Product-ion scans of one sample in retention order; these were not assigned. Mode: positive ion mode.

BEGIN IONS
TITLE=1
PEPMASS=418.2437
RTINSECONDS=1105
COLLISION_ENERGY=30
74.096 249
88.112 999
113.082 214
240.855 248
END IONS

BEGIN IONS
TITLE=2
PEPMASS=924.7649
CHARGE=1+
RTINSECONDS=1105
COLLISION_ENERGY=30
184.074 999
324.785 538
416.354 694
427.103 739
552.367 569
END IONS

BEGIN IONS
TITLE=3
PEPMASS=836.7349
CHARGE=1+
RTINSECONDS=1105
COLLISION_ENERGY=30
127.576 413
184.073 999
212.296 450
533.450 527
END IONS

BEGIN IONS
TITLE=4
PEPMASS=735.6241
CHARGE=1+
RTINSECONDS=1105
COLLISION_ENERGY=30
160.997 964
180.819 999
184.072 977
247.197 893
357.676 865
END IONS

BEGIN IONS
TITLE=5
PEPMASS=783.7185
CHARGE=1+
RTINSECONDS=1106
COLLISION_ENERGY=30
164.003 335
184.074 999
360.997 515
473.458 408
498.281 432
END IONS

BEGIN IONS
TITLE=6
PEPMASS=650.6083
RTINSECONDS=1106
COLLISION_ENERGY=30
88.112 119
155.020 103
266.248 999
320.177 108
END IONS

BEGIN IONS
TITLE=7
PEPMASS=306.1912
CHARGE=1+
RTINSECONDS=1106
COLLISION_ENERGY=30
71.250 960
104.318 993
115.075 999
175.618 973
181.547 914
280.446 982
END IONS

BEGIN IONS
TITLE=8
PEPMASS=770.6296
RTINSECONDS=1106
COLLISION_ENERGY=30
113.060 864
184.074 933
231.978 622
268.143 555
451.378 999
454.067 548
575.563 537
END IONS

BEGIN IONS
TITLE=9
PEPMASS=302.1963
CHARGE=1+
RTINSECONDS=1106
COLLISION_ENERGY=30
54.821 820
60.016 886
63.707 841
64.151 881
86.598 864
89.168 933
256.304 961
271.540 999
END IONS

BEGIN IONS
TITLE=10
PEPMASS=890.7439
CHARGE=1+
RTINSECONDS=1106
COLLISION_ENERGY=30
184.073 999
189.797 77
602.351 93
603.755 109
749.035 104
END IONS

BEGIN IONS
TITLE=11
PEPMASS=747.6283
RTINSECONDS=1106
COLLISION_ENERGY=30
83.072 919
89.060 999
564.422 800
END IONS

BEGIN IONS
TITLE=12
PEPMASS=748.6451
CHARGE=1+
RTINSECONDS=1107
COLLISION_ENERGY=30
83.354 150
129.507 190
183.397 150
184.074 209
748.651 999
END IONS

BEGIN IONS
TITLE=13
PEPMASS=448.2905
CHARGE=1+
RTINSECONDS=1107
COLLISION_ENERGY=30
56.216 83
59.060 112
68.412 81
83.424 87
88.112 999
146.606 95
147.394 102
265.484 91
290.464 96
316.785 87
END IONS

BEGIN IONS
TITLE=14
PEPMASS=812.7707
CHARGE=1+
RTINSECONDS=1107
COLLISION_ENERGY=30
88.112 999
92.110 277
98.090 322
184.073 660
524.963 356
END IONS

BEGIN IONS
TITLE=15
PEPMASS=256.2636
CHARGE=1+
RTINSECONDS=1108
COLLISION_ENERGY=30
53.915 129
97.135 105
194.009 195
256.262 999
END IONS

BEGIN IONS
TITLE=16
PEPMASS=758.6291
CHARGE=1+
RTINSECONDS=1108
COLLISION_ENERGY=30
81.070 604
95.085 882
184.074 999
474.028 512
END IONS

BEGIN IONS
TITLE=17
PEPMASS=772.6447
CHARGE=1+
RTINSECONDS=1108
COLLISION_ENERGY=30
88.112 471
95.653 185
149.948 176
184.073 999
END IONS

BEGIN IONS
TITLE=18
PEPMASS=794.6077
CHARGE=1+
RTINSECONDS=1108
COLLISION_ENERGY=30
95.086 82
131.044 75
132.139 271
171.074 71
184.073 140
194.097 80
250.107 357
762.585 169
794.611 999
END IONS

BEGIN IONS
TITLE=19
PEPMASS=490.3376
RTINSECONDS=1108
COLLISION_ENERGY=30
74.096 262
88.112 999
97.100 153
102.128 278
END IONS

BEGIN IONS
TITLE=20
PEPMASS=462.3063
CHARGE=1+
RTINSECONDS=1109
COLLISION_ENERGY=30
59.060 294
88.112 999
102.128 610
113.060 264
END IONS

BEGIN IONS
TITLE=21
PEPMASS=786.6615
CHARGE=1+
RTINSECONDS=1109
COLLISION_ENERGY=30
102.128 547
117.086 142
184.073 999
349.408 137
519.423 174
610.355 175
686.758 168
END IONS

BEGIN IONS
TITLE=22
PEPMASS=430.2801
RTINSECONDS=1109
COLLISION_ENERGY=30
88.112 999
102.128 238
116.319 161
283.510 164
END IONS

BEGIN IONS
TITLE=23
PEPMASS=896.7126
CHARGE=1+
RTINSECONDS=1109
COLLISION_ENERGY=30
178.161 65
184.073 953
248.994 72
296.813 74
627.314 79
843.768 77
896.715 999
END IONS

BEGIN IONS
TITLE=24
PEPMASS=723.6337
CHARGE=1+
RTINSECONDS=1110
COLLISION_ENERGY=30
88.112 999
93.915 962
377.864 823
577.603 926
679.164 996
END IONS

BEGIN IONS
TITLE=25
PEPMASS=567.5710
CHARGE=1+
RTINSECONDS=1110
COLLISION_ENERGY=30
71.086 778
83.085 648
85.101 614
88.112 512
88.867 443
95.863 343
97.101 978
111.116 999
125.132 845
161.169 360
256.750 379
END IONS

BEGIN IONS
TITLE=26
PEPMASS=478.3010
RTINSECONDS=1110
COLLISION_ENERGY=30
88.112 999
END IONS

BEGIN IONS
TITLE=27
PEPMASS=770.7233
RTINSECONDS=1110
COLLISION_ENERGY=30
81.070 421
101.045 413
138.844 365
169.818 339
184.074 999
451.381 688
483.947 398
488.174 400
611.003 342
680.972 420
END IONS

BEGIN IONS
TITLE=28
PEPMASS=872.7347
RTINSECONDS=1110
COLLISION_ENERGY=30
93.070 956
95.086 804
118.869 764
148.018 762
384.686 999
END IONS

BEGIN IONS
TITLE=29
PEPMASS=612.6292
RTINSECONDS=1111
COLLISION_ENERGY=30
77.039 683
88.112 999
145.167 627
285.968 646
308.732 632
334.761 602
END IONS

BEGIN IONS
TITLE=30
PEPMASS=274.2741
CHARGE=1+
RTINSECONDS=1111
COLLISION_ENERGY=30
86.000 93
100.954 83
239.127 183
274.274 999
END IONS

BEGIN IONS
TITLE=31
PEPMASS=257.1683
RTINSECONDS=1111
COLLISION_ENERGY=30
81.879 154
150.138 151
257.167 999
END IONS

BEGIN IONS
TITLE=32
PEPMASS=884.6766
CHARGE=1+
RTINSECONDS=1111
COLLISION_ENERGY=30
95.085 177
97.064 150
115.053 127
131.086 162
184.073 999
277.916 131
359.308 154
END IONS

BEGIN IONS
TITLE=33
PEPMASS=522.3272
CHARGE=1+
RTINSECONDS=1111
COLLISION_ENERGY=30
88.112 999
102.128 365
275.315 202
434.502 220
END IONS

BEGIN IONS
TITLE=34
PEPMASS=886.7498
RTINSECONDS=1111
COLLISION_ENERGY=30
92.870 939
97.275 956
101.884 958
330.791 999
END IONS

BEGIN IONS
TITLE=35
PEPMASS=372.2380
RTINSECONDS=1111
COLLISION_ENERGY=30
55.682 286
88.112 999
102.128 318
108.842 240
114.346 289
134.177 253
143.539 284
159.444 227
191.399 257
END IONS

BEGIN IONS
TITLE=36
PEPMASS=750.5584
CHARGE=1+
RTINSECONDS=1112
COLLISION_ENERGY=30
88.112 999
END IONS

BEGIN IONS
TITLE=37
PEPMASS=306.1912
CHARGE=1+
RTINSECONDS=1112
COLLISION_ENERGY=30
63.310 999
109.487 836
155.802 854
182.425 841
225.927 724
END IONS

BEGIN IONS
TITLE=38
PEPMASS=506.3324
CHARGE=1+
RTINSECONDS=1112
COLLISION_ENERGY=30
75.208 137
88.112 999
97.065 197
102.128 188
128.269 166
244.540 139
END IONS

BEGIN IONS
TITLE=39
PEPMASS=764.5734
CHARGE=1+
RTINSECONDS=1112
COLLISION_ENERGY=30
88.112 350
102.127 999
END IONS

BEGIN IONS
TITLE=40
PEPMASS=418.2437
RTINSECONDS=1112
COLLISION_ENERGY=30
69.070 190
88.112 999
259.823 212
END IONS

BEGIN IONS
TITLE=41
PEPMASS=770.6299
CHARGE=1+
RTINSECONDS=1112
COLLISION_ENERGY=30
102.127 561
184.074 999
224.843 385
288.285 350
302.052 378
368.690 317
688.621 706
END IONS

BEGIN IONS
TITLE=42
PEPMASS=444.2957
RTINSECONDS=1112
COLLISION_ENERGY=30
74.097 280
88.112 999
102.127 292
429.678 247
END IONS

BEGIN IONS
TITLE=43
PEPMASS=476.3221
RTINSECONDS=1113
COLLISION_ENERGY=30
60.025 248
62.958 219
74.096 270
88.112 999
END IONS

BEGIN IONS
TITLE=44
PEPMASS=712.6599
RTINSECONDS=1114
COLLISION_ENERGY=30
87.095 424
97.861 434
110.972 420
119.094 419
127.929 424
192.201 372
250.253 999
251.256 536
284.210 410
409.658 356
END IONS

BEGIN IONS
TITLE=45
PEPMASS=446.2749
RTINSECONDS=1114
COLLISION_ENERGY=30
88.112 999
102.128 459
END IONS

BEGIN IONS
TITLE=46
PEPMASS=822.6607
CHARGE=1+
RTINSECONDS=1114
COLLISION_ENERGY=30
95.085 719
173.134 434
184.074 999
503.410 621
533.451 540
561.494 523
END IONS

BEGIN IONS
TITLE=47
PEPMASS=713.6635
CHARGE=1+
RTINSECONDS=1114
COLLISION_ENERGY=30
75.360 999
148.074 940
150.226 999
562.463 999
END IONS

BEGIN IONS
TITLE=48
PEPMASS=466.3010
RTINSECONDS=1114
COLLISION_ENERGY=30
54.039 452
88.112 999
106.086 513
324.315 441
END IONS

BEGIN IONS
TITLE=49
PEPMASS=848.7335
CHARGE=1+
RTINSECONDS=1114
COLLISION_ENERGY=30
105.847 423
184.074 999
247.183 415
611.550 524
END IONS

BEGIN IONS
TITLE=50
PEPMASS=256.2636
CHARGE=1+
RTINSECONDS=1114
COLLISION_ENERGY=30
53.127 120
101.065 130
111.045 117
118.628 116
171.304 125
256.263 999
END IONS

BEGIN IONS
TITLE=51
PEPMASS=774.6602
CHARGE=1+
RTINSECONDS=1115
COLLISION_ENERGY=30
135.118 189
135.946 147
175.022 158
184.073 999
633.610 267
END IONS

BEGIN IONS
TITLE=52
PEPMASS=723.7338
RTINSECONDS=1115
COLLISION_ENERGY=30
88.112 999
103.619 41
171.860 44
202.359 47
292.318 48
458.574 42
END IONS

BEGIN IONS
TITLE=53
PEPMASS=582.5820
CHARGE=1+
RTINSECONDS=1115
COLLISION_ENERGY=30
65.766 809
90.938 815
344.438 775
370.986 797
406.183 999
END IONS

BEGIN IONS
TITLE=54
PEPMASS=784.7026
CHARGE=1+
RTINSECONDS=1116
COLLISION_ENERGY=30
88.112 445
109.101 399
113.060 432
123.116 307
184.073 999
201.164 415
589.360 390
617.899 368
END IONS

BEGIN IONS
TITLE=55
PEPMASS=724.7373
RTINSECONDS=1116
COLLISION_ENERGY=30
88.112 999
191.892 151
381.712 166
535.903 157
END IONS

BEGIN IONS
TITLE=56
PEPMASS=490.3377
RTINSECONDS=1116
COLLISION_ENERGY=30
88.112 999
102.128 199
130.054 168
211.804 197
END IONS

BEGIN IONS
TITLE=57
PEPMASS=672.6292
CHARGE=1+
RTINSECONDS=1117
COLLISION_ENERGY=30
88.112 384
89.060 999
133.086 920
177.113 334
END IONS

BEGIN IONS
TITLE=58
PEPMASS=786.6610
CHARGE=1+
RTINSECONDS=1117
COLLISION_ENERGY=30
88.112 472
104.084 143
158.008 149
184.073 999
367.322 254
395.353 445
END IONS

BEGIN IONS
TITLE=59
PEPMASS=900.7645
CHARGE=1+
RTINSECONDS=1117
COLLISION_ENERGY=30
95.086 625
127.045 604
131.971 467
202.238 471
287.237 558
305.709 556
392.013 559
546.528 538
550.192 523
561.492 999
597.484 580
759.633 829
END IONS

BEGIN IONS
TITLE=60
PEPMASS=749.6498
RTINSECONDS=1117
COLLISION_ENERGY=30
88.112 999
90.291 68
101.661 69
105.069 71
590.900 89
END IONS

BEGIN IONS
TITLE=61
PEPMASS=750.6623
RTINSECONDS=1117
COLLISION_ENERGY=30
88.112 999
END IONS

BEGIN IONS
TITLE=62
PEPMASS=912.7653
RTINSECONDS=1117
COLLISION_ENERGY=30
155.922 963
187.021 953
285.220 918
702.172 999
END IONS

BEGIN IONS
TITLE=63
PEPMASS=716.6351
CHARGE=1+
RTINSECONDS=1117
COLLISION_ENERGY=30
79.938 323
81.070 459
89.060 999
95.085 376
133.087 783
141.072 335
240.149 441
442.007 407
689.356 380
END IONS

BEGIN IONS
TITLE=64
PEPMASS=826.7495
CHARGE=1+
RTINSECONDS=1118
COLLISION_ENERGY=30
88.112 999
184.074 128
248.898 56
250.253 223
646.621 59
758.431 54
END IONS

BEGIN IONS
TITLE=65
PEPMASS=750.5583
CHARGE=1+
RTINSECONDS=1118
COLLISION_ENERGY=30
88.112 999
END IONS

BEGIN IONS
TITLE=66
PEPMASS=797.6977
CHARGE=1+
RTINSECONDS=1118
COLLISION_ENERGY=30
86.096 480
184.073 833
197.080 999
313.016 578
761.196 535
END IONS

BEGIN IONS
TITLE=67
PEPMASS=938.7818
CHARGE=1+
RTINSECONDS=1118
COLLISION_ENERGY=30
184.072 754
222.013 524
601.523 999
END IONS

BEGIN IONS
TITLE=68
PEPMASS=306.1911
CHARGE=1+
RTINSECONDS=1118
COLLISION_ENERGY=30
139.974 894
176.942 839
194.181 903
217.159 999
END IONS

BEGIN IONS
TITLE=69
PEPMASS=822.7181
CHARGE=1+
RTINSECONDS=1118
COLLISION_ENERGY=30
91.054 346
93.070 540
95.086 851
109.101 584
121.101 365
133.103 333
135.117 653
145.101 320
161.133 460
184.074 811
234.143 333
503.415 364
505.430 452
519.441 999
575.505 517
589.515 585
721.543 354
END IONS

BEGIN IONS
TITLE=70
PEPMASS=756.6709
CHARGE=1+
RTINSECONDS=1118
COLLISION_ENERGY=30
81.070 525
85.065 533
95.085 526
113.060 999
184.073 489
437.362 976
572.211 411
653.572 394
END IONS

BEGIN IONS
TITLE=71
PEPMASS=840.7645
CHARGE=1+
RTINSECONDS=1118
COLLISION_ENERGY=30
102.128 999
125.906 246
131.125 268
180.954 260
184.074 369
250.255 925
251.259 806
322.939 253
END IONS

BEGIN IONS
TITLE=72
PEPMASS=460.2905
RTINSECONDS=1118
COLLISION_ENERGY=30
59.067 261
88.112 999
102.128 379
119.086 929
135.080 351
159.065 714
294.232 331
299.741 300
321.921 276
383.320 638
END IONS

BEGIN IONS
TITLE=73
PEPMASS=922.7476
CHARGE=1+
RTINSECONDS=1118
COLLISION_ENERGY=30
105.070 535
184.074 999
279.238 642
325.272 869
415.911 601
593.472 603
END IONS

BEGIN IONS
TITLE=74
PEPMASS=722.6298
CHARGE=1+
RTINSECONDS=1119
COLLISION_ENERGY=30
88.112 999
149.989 662
179.042 714
273.236 667
597.346 848
END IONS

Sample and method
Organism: Caenorhabditis elegans
MS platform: Thermo Orbitrap ID-X Tribrid
Sample: genotype: wild type; method: positive mode lipidomics, C18; medium: NGM plates with OP50, 51 mM NaCl; material: whole worms (day 1 adults); time: day 1 adult; sample source: C.Elegans tissue
Data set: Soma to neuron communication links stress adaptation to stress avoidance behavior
